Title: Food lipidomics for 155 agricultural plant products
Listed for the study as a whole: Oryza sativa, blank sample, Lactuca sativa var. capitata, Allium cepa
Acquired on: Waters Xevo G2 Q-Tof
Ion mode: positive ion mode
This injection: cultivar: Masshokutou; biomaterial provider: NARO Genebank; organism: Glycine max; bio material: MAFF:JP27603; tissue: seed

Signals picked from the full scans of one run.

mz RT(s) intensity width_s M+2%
129.102 94 1.0e3 6 -
195.142 94 6.1e2 2 -
241.146 94 8.7e2 2 -
223.140 94 6.9e2 2 -
228.198 94 1.5e3 2 -
225.115 94 1.4e3 2 -
167.108 94 1.2e3 18 -
269.140 94 8.5e2 5 -
293.178 94 7.9e2 4 -
155.070 94 7.6e2 7 -
127.075 94 6.8e2 5 -
227.203 95 1.5e3 6 -
274.162 95 1.2e3 3 -
115.076 95 8.8e2 12 -
302.166 95 5.8e2 3 -
255.121 95 5.7e2 6 -
251.188 96 7.9e2 3 -
181.121 96 7.8e2 4 -
245.138 97 7.1e2 5 -
229.105 97 6.3e2 4 -
522.348 97 6.2e2 5 -
262.166 97 1.0e3 7 -
241.215 97 6.3e2 10 -
223.131 97 6.1e2 7 -
301.221 97 6.0e2 5 -
281.248 97 1.3e3 2 -
260.144 97 1.2e3 4 -
195.105 97 8.6e2 9 -
228.194 98 1.4e3 2 -
213.114 98 1.2e3 4 -
295.218 98 1.0e3 3 -
253.182 98 8.7e2 9 -
129.106 98 8.0e2 4 -
151.098 98 7.5e2 6 -
155.107 98 1.5e3 11 -
190.959 98 1.4e3 12 -
201.115 98 1.0e3 6 -
237.151 98 5.8e2 7 -
239.130 98 9.2e2 2 -
139.073 98 7.7e2 4 -
181.089 98 6.9e2 5 -
311.295 98 2.0e3 14 -
241.144 98 9.8e2 12 -
187.099 98 9.8e2 5 -
119.091 98 8.0e2 19 -
285.171 98 7.9e2 6 -
479.287 98 6.3e2 3 -
213.185 98 6.0e2 5 -
188.959 99 1.1e3 4 -
197.152 99 8.1e2 3 -
199.165 99 7.9e2 4 -
115.078 99 6.3e2 6 -
269.134 99 6.1e2 5 -
213.149 100 1.0e3 3 -
253.138 100 8.8e2 9 -
241.183 100 8.5e2 4 -
171.153 100 7.6e2 5 -
227.199 100 7.1e2 5 -
403.233 100 7.4e2 9 -
211.095 100 7.4e2 5 -
199.095 100 6.2e2 3 -
247.225 100 5.7e2 4 -
246.171 101 7.9e2 8 -
167.066 101 7.4e2 5 -
253.146 101 7.4e2 6 -
163.137 101 6.7e2 5 -
271.198 101 6.7e2 4 -
231.124 101 5.7e2 3 -
190.954 102 1.2e3 5 -
195.140 102 8.1e2 7 -
255.233 102 6.7e2 6 -
324.295 102 6.6e2 4 -
542.322 102 2.1e3 5 -
245.142 102 6.9e2 6 -
229.144 103 1.3e3 16 -
257.138 103 7.9e2 6 -
297.239 103 7.8e2 5 -
201.112 103 1.3e3 10 -
119.089 103 6.4e2 4 -
211.169 103 5.8e2 6 -
269.140 104 1.2e3 4 -
244.157 104 1.0e3 9 -
193.121 104 8.3e2 3 -
215.128 104 7.5e2 6 -
225.150 104 7.1e2 3 -
228.199 104 1.6e3 6 -
193.125 105 7.6e2 3 -
195.123 105 7.2e2 8 -
193.147 105 6.6e2 3 -
199.170 105 1.4e3 7 -
197.120 105 1.1e3 13 -
155.071 105 7.0e2 7 -
199.095 105 6.8e2 2 -
146.980 106 9.8e2 5 -
500.274 106 7.5e2 5 -
171.148 106 1.4e3 15 -
288.182 106 9.6e2 17 -
262.162 106 9.6e2 3 -
255.237 106 7.1e2 4 -
211.098 106 7.0e2 7 -
